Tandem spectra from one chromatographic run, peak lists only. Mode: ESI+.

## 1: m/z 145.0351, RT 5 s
56.9652; 4.0 / 84.9598; 100.0 / 97.0077; 5.8 / 99.0441; 6.9 / 102.9702; 26.4 / 120.9808; 14.8 / 121.9660; 5.8 / 122.0192; 78.3 / 138.9910; 2.2

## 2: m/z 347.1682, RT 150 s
70.0653; 25.7 / 84.0807; 9.5 / 86.0964; 27.3 / 187.1440; 10.9 / 347.1683; 100.0

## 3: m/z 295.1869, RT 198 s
56.9651; 2.1 / 59.0495; 4.0 / 213.0790; 16.1 / 231.0901; 100.0 / 232.0934; 7.0 / 249.1006; 60.3 / 250.1031; 2.7 / 295.1861; 49.8

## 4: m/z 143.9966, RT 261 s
56.9652; 14.3 / 70.0128; 9.9 / 79.0180; 100.0 / 84.9597; 54.6 / 88.0231; 73.2 / 97.0076; 3.0 / 97.0285; 4.4 / 98.0600; 2.2 / 102.9702; 13.2 / 120.0236; 3.9 / 120.9807; 7.9 / 121.9660; 11.0 / 122.0191; 30.1

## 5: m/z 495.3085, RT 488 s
116.9843; 10.4 / 131.0000; 7.5 / 142.9997; 8.8 / 145.0157; 11.1 / 158.9952; 28.0 / 159.0305; 9.0 / 161.0110; 9.6 / 167.0365; 9.4 / 169.0524; 9.5 / 173.0110; 43.3 / 174.9898; 24.0 / 177.0054; 14.9 / 181.0523; 22.4 / 187.0263; 13.7 / 189.0056; 35.9 / 195.0679; 38.3 / 203.0208; 24.4 / 209.0829; 27.6 / 223.0991; 12.0 / 237.1158; 6.8 / 239.0930; 7.1 / 269.1082; 7.3 / 279.1606; 36.0 / 295.1566; 28.5 / 297.1332; 8.0 / 309.1714; 100.0 / 311.1505; 6.5 / 319.9958; 6.7 / 325.1665; 56.1 / 353.1982; 6.4 / 411.2393; 23.5 / 413.2575; 27.7 / 431.2684; 11.9

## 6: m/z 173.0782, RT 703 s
59.0606; 1.4 / 71.0607; 1.6 / 86.0964; 1.4 / 130.0608; 1.9 / 133.0361; 0.9 / 144.8494; 0.8 / 159.0449; 0.8 / 173.0784; 100.0

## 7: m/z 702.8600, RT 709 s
90.9767; 55.1 / 158.9641; 64.7 / 182.8883; 4.0 / 226.9515; 100.0 / 294.9381; 7.5 / 332.0542; 4.5 / 362.9258; 5.2 / 388.4168; 4.0 / 462.5381; 4.8

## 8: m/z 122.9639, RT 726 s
56.9652; 31.8 / 70.0128; 16.1 / 79.0180; 100.0 / 88.0231; 39.0

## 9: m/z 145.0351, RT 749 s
56.9652; 4.6 / 62.9294; 7.7 / 71.0494; 2.6 / 84.9598; 100.0 / 85.9632; 2.4 / 97.0077; 5.7 / 99.0440; 7.6 / 102.9702; 26.2 / 103.9556; 5.1 / 116.9721; 3.1 / 118.9673; 6.1 / 120.9808; 15.0 / 121.9661; 38.5 / 122.0192; 66.9 / 126.9718; 2.9 / 140.9513; 2.2

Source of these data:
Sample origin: Homo sapiens
MS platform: Q Exactive
Preparation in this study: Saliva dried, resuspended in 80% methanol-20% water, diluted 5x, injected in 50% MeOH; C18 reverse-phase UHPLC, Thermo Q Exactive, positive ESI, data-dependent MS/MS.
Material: saliva
Time: 19:00 h
Extract: 80% methanol
Study: SEED - Saliva Dataset
